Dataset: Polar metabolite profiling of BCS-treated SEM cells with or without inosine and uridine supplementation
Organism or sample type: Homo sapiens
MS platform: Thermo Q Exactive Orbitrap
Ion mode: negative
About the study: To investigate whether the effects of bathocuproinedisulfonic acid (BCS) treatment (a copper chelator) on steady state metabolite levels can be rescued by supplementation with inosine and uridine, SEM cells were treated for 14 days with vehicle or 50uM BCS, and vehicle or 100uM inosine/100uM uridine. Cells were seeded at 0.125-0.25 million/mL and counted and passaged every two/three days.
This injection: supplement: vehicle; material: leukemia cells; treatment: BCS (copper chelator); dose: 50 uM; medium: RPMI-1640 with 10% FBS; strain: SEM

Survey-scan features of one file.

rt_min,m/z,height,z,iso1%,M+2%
2.99,154.964,3.1e7,1,7,10
3.01,382.947,3.0e6,-,-,-
3.01,291.956,1.7e6,-,-,-
3.03,818.972,2.1e6,1,48,-
3.05,289.953,3.2e6,-,-,-
3.05,123.010,2.6e6,-,-,-
3.05,136.005,2.5e6,-,-,-
3.07,184.962,7.1e7,1,7,10
3.07,822.912,5.7e6,1,42,27
3.07,142.964,3.2e6,-,-,-
3.07,94.996,2.0e6,-,-,-
3.09,126.970,1.4e7,-,-,-
3.09,114.969,2.0e6,-,-,-
3.12,258.977,2.4e6,-,-,-
3.12,294.960,1.8e6,-,-,-
3.16,106.997,2.9e6,-,-,-
3.16,258.096,2.1e6,-,-,-
3.16,243.985,1.6e6,-,-,-
3.18,245.971,2.2e6,-,-,-
3.20,395.178,2.9e6,-,-,-
3.20,153.990,1.9e6,-,-,-
3.20,170.959,1.7e6,-,-,-
3.22,87.996,2.5e6,-,-,-
3.22,394.915,1.6e6,-,-,-
3.24,257.955,3.1e6,-,-,-
3.24,410.959,2.8e6,-,-,-
3.28,277.943,2.6e6,-,-,-
3.28,257.951,2.5e6,-,-,-
3.28,260.969,2.1e6,-,-,-
3.28,154.995,1.9e6,-,-,-
3.30,258.008,3.7e6,-,-,-
3.30,155.977,2.0e6,-,-,-
3.32,394.944,9.1e6,-,-,-
3.32,124.000,3.8e6,-,-,-
3.32,257.937,2.4e6,-,-,-
3.32,278.983,2.1e6,-,-,-
3.34,110.992,4.5e7,-,-,-
3.34,151.982,6.6e6,1,19,-
3.34,152.985,2.2e6,-,-,-
3.35,394.999,4.3e6,-,-,-
3.35,87.996,3.3e6,-,-,-
3.41,261.974,4.1e6,-,-,-
3.41,200.014,2.9e6,-,-,-
3.43,110.992,4.4e7,-,-,-
3.43,257.869,6.4e6,-,-,-
3.43,394.751,3.4e6,-,-,-
3.43,138.993,2.5e6,-,-,-
3.45,87.885,1.2e7,-,-,-
3.45,87.996,3.8e6,-,-,-
3.47,129.021,6.2e6,-,-,-
3.49,262.977,1.6e6,-,-,-
3.51,257.963,8.5e6,-,-,-
3.51,94.996,5.0e6,-,-,-
3.51,138.969,2.5e6,-,-,-
3.53,202.014,2.0e6,-,-,-
3.55,261.980,2.6e7,1,14,-
3.55,258.092,7.6e6,-,-,-
3.55,257.954,3.9e6,-,-,-
3.55,175.976,1.6e6,-,-,-
3.56,226.009,5.4e6,-,-,-
3.56,106.997,4.6e6,-,-,-
3.56,164.019,2.4e6,-,-,-
3.56,140.991,2.0e6,-,-,-
3.58,126.970,8.0e6,-,-,-
3.58,175.011,5.4e6,-,-,-
3.58,394.761,3.0e6,-,-,-
3.58,147.016,1.6e6,-,-,-
3.60,110.992,5.2e7,-,-,-
3.60,153.994,1.5e7,-,-,-
3.60,153.990,2.9e6,-,-,-
3.60,170.993,1.7e6,-,-,-
3.62,258.977,7.5e6,-,-,-
3.62,258.008,5.3e6,-,-,-
3.62,395.015,3.0e6,-,-,-
3.64,229.959,5.9e6,-,-,-
3.66,258.000,8.0e6,-,-,-
3.68,257.955,4.9e6,-,-,-
3.68,205.975,3.3e6,-,-,-
3.68,257.937,2.0e6,-,-,-
3.70,213.992,1.8e7,-,-,-
3.70,171.989,7.5e6,-,-,-
3.70,260.969,3.0e6,-,-,-
3.70,229.016,2.7e6,-,-,-
3.70,152.985,2.6e6,-,-,-
3.72,110.992,5.0e7,-,-,-
3.72,394.986,1.2e7,-,-,-
3.72,124.995,1.1e7,-,-,-
3.72,257.867,5.9e6,-,-,-
3.72,258.004,5.2e6,-,-,-
3.72,234.970,3.1e6,-,-,-
3.72,278.983,2.9e6,-,-,-
3.72,154.995,2.4e6,-,-,-
3.74,122.992,5.8e7,-,-,-
3.74,257.967,1.9e7,-,-,-
3.74,154.986,1.2e7,1,10,-
3.74,274.980,9.1e6,-,-,-
3.74,216.979,9.0e6,-,-,-
3.74,257.963,8.8e6,-,-,-
3.74,256.974,6.2e6,-,-,-
3.74,201.993,5.6e6,-,-,-
3.74,174.003,3.9e6,-,-,-
3.74,199.991,1.7e6,-,-,-
3.76,257.970,2.1e7,-,-,-
3.76,135.987,7.6e6,-,-,-
3.76,197.007,2.0e6,-,-,-
3.76,155.977,1.8e6,-,-,-
3.76,198.987,1.7e6,-,-,-
3.78,350.975,1.6e8,-,-,-
3.78,176.985,3.2e6,-,-,-
3.78,305.978,1.7e6,-,-,-
3.79,260.987,2.9e7,-,-,-
3.79,199.983,9.0e6,-,-,-
3.79,228.008,2.7e6,-,-,-
3.79,233.977,2.2e6,-,-,-
3.79,88.106,1.8e6,-,-,-
3.81,352.981,3.9e6,-,-,-
3.81,154.997,2.9e6,-,-,-
3.81,108.004,2.0e6,-,-,-
3.83,394.930,5.6e6,-,-,-
3.83,306.967,3.9e6,-,-,-
3.83,151.995,2.4e6,-,-,-
3.83,138.944,1.7e6,-,-,-
3.85,200.984,2.0e6,-,-,-
3.89,233.982,1.8e7,-,-,-
3.89,198.003,3.9e6,-,-,-
3.91,228.979,6.4e6,-,-,-
3.91,106.997,4.9e6,-,-,-
3.93,199.011,1.8e7,-,-,-
3.93,308.990,8.0e6,-,-,-
3.93,301.011,5.8e6,-,-,-
3.93,258.087,3.8e6,-,-,-
3.93,228.997,3.7e6,-,-,-
3.93,812.923,3.5e6,-,-,-
3.93,235.978,3.0e6,-,-,-
3.93,176.018,1.6e6,-,-,-
3.95,214.988,4.0e6,-,-,-
3.95,124.988,3.7e6,-,-,-
3.95,88.106,2.4e6,-,-,-
3.95,277.989,1.7e6,-,-,-
3.97,110.992,5.0e7,-,-,-
3.97,107.992,9.1e6,-,-,-
3.97,257.870,7.9e6,-,-,-
3.97,153.990,3.0e6,-,-,-
3.99,193.008,9.9e6,-,-,-
3.99,258.090,8.3e6,-,-,-
3.99,395.176,5.9e6,-,-,-
3.99,257.955,4.3e6,-,-,-
3.99,134.008,3.6e6,-,-,-
3.99,394.915,3.2e6,-,-,-
4.01,87.885,2.2e7,-,-,-
4.01,245.982,1.1e7,-,-,-
4.01,108.004,2.2e6,-,-,-
4.02,258.000,8.8e6,-,-,-
4.02,258.094,8.4e6,-,-,-
4.02,353.974,3.1e6,-,-,-
4.04,201.022,4.1e6,-,-,-
4.04,395.169,3.9e6,-,-,-
4.04,152.985,3.0e6,-,-,-
4.06,106.997,4.6e6,-,-,-
4.06,261.990,2.0e6,-,-,-
4.08,162.003,5.7e6,-,-,-
4.08,138.992,4.9e6,-,-,-
4.08,232.993,4.4e6,-,-,-
4.08,206.991,2.6e6,-,-,-
4.08,257.943,1.8e6,-,-,-
4.10,277.975,7.3e6,-,-,-
4.10,111.996,4.1e6,-,-,-
4.10,153.990,3.3e6,-,-,-
4.12,395.007,3.8e6,-,-,-
4.12,395.015,3.2e6,-,-,-
4.12,139.024,2.4e6,-,-,-
4.12,241.974,2.3e6,-,-,-
4.12,258.024,1.9e6,-,-,-
4.14,394.751,4.6e6,-,-,-
4.14,277.995,3.9e6,-,-,-
4.16,305.970,7.6e6,-,-,-
4.16,152.985,3.9e6,-,-,-
4.16,152.986,3.1e6,-,-,-
4.18,258.985,4.2e8,-,-,-
4.18,259.984,3.2e8,-,-,-
4.18,273.976,6.3e7,-,-,-
4.18,87.885,2.6e7,-,-,-
4.18,351.979,2.4e7,-,-,-
4.18,257.996,2.2e7,-,-,-
4.18,170.996,1.0e7,-,-,-
4.18,304.978,9.1e6,-,-,-
4.18,87.884,8.0e6,-,-,-
4.18,94.996,5.7e6,-,-,-
4.18,258.004,4.9e6,-,-,-
4.18,139.987,4.5e6,-,-,-
4.18,197.481,3.4e6,-,-,-
4.18,262.982,2.2e6,-,-,-
4.18,121.000,2.2e6,-,-,-
4.20,261.974,5.9e6,-,-,-
4.22,110.992,5.0e7,-,-,-
4.22,138.021,2.5e7,-,-,-
4.22,124.000,7.4e6,-,-,-
4.22,171.016,6.1e6,-,-,-
4.22,188.985,2.4e6,-,-,-
4.24,196.980,3.0e7,-,-,-
4.24,106.997,5.3e6,-,-,-
4.24,307.003,4.0e6,-,-,-
4.24,156.002,1.6e6,-,-,-
4.25,260.992,3.9e7,-,-,-
4.25,200.018,2.8e7,-,-,-
4.25,197.978,5.1e6,-,-,-
4.25,214.996,3.2e6,-,-,-
4.27,303.974,5.1e7,-,-,-
4.27,232.986,4.3e6,-,-,-
4.27,259.970,4.2e6,-,-,-
4.27,146.008,2.0e6,-,-,-
4.27,198.015,2.0e6,-,-,-
4.29,155.001,1.7e7,-,-,-
4.29,286.971,1.7e6,-,-,-
4.31,262.988,4.5e6,-,-,-
4.31,258.087,3.5e6,-,-,-
4.31,82.996,2.8e6,-,-,-
4.31,189.980,2.3e6,-,-,-
4.33,172.024,1.1e7,-,-,-
4.33,98.743,6.3e6,-,-,-
4.33,379.006,2.7e6,-,-,-
4.33,147.016,1.6e6,-,-,-
4.35,257.981,3.2e9,-,-,-
4.35,138.987,4.3e8,1,7,1
4.35,229.987,2.9e8,1,13,10
4.35,259.977,2.9e8,1,13,-
4.35,152.990,2.3e8,1,7,-
4.35,275.979,6.4e7,-,-,-
4.35,110.992,5.1e7,-,-,-
4.35,174.985,2.4e7,2,24,-
4.35,227.005,2.0e7,-,-,-
4.35,394.992,1.9e7,-,-,-
4.35,242.982,1.9e7,1,14,-
4.35,394.986,1.4e7,-,-,-
4.35,203.995,9.6e6,-,-,-
4.35,395.000,7.6e6,-,-,-
4.35,321.985,5.4e6,-,-,-
4.35,212.984,4.6e6,-,-,-
4.35,123.988,3.5e6,-,-,-
4.35,278.983,3.1e6,-,-,-
4.35,215.988,2.6e6,-,-,-
4.35,78.906,1.7e6,-,-,-
4.37,169.993,1.3e8,-,-,-
4.37,232.974,2.6e7,-,-,-
4.37,352.971,1.6e7,-,-,-
4.37,217.987,1.0e7,-,-,-
4.37,244.973,8.9e6,-,-,-
4.37,201.002,5.6e6,-,-,-
4.37,175.983,3.1e6,-,-,-
4.37,155.977,1.8e6,-,-,-
4.39,168.985,9.2e6,-,-,-
4.39,258.008,3.6e6,-,-,-
4.39,246.985,1.6e6,-,-,-
4.41,261.996,5.8e6,-,-,-
4.41,395.995,3.2e6,-,-,-
4.41,108.004,1.6e6,-,-,-
4.43,394.944,1.9e7,-,-,-
4.43,277.990,4.1e6,-,-,-
4.45,140.983,2.0e7,-,-,-
4.45,228.013,1.5e7,-,-,-
4.45,230.982,9.4e6,-,-,-
4.45,204.979,7.6e6,-,-,-
4.45,258.977,7.1e6,-,-,-
4.45,106.997,5.2e6,-,-,-
4.45,258.011,3.9e6,-,-,-
4.45,202.988,3.4e6,-,-,-
4.45,234.985,3.0e6,-,-,-
4.45,189.993,2.9e6,-,-,-
4.45,395.022,2.8e6,-,-,-
4.47,197.987,1.5e8,-,-,-
4.47,231.983,2.9e7,-,-,-
4.47,215.995,8.0e6,-,-,-
4.47,257.955,5.3e6,-,-,-
4.47,207.983,3.5e6,-,-,-
4.47,178.988,2.5e6,-,-,-
4.48,87.885,2.9e7,-,-,-
4.48,257.963,8.1e6,-,-,-
4.48,257.870,8.0e6,-,-,-
4.48,212.018,3.0e6,-,-,-
4.48,173.008,2.6e6,-,-,-
4.48,138.944,1.9e6,-,-,-
4.50,123.996,5.1e6,-,-,-
4.50,395.015,3.9e6,-,-,-
4.50,229.016,2.5e6,-,-,-
4.50,350.987,2.2e6,-,-,-
4.50,395.045,2.1e6,-,-,-
4.50,257.939,2.0e6,-,-,-
4.50,305.978,2.0e6,-,-,-
4.50,394.884,1.9e6,-,-,-
4.52,153.990,3.8e6,-,-,-
4.52,164.990,3.8e6,-,-,-
4.52,112.988,3.3e6,-,-,-
4.52,170.993,1.9e6,-,-,-
4.54,394.965,3.1e9,1,16,8
4.54,151.982,1.1e7,-,-,-
4.54,398.956,6.6e6,-,-,-
4.54,394.750,5.9e6,-,-,-
4.54,258.004,5.3e6,-,-,-
4.54,307.003,3.6e6,-,-,-
4.54,184.023,3.1e6,-,-,-
4.54,139.031,1.8e6,-,-,-
4.56,258.094,7.6e6,-,-,-
4.56,275.972,6.5e6,-,-,-
4.56,395.179,5.7e6,-,-,-
4.56,88.218,2.0e6,-,-,-
4.58,155.994,1.4e7,-,-,-
4.58,309.984,8.2e6,-,-,-
4.58,395.172,6.3e6,-,-,-
4.58,795.940,6.0e6,-,-,-
4.58,153.990,3.1e6,-,-,-
4.60,198.991,1.3e7,-,-,-
4.60,261.990,2.0e6,-,-,-
4.62,257.874,6.8e6,-,-,-
4.62,394.761,5.9e6,-,-,-
4.62,94.996,5.0e6,-,-,-
4.62,167.989,1.8e6,-,-,-
4.64,790.941,7.5e8,1,35,24
4.64,306.985,5.8e8,1,13,10
4.64,153.998,2.7e8,-,-,-
4.64,87.885,3.7e7,-,-,-
4.64,276.988,2.7e7,-,-,-
4.64,87.997,1.1e7,-,-,-
4.64,88.107,4.8e6,-,-,-
4.64,88.108,2.6e6,-,-,-
4.64,215.988,1.9e6,-,-,-
4.64,197.738,1.8e6,-,-,-
4.66,794.938,1.8e7,-,-,-
4.66,87.884,1.1e7,-,-,-
4.66,225.997,4.8e6,-,-,-
4.68,205.987,2.0e7,-,-,-
4.68,177.980,4.0e6,-,-,-
4.68,168.047,2.8e6,-,-,-
4.68,233.977,2.3e6,-,-,-
4.70,258.011,2.6e6,-,-,-
4.71,94.996,3.8e6,-,-,-
4.71,395.022,2.3e6,-,-,-
4.73,138.021,2.5e7,-,-,-
4.75,185.970,5.9e6,-,-,-
4.75,259.963,2.1e6,-,-,-
4.75,305.978,1.7e6,-,-,-
4.75,108.004,1.7e6,-,-,-
4.77,258.977,4.8e6,-,-,-
4.77,395.168,4.2e6,-,-,-
4.79,138.021,2.1e7,-,-,-
4.79,258.095,6.5e6,-,-,-
4.79,306.967,4.0e6,-,-,-
4.79,257.955,3.4e6,-,-,-
4.79,257.866,2.6e6,-,-,-
4.79,154.998,2.6e6,-,-,-
4.79,235.977,2.4e6,-,-,-
4.81,258.000,7.3e6,-,-,-
4.81,257.870,7.3e6,-,-,-
4.81,394.754,5.3e6,-,-,-
4.81,584.977,3.1e6,-,-,-
4.81,395.183,2.0e6,-,-,-
4.83,257.934,2.1e6,-,-,-
4.85,130.089,2.3e6,-,-,-
4.87,258.008,2.2e6,-,-,-
4.93,257.959,2.2e6,-,-,-
4.93,138.003,1.9e6,-,-,-
4.93,394.922,1.7e6,-,-,-
4.94,153.994,7.6e6,-,-,-
4.94,594.978,3.7e6,-,-,-
5.08,395.172,2.8e6,-,-,-
5.08,258.090,2.5e6,-,-,-
5.08,257.869,2.2e6,-,-,-
5.10,154.986,3.8e6,-,-,-
5.10,94.996,2.1e6,-,-,-
5.14,153.994,5.1e6,-,-,-
5.16,181.993,2.8e6,-,-,-
5.18,138.987,1.3e8,-,-,-
5.19,394.759,2.6e6,-,-,-
5.19,257.872,2.5e6,-,-,-
5.21,395.165,1.6e6,-,-,-
5.25,427.940,2.6e6,-,-,-
5.27,395.007,1.9e6,-,-,-
5.29,89.024,2.1e7,-,-,-
5.29,258.093,2.1e6,-,-,-
5.31,395.177,2.6e6,-,-,-
5.33,428.932,1.8e6,-,-,-
5.37,395.015,1.7e6,-,-,-
5.39,89.024,1.9e7,-,-,-
5.39,394.915,1.7e6,-,-,-
5.41,416.947,1.8e6,-,-,-
5.43,177.041,3.1e6,-,-,-
5.54,87.883,2.6e6,-,-,-
5.58,395.180,1.7e6,-,-,-
5.60,394.999,3.5e6,-,-,-
5.60,394.757,2.9e6,1,19,-
5.60,394.922,2.3e6,-,-,-
5.62,394.986,6.0e6,-,-,-
5.62,395.168,2.1e6,-,-,-
5.64,102.020,2.0e6,-,-,-
5.66,87.885,8.5e6,-,-,-
5.70,99.009,6.5e6,-,-,-
5.71,143.000,8.1e6,-,-,-
5.71,112.989,5.6e6,-,-,-
5.71,233.031,5.5e6,-,-,-
5.79,111.010,5.2e6,-,-,-
5.81,289.037,5.5e6,1,14,-
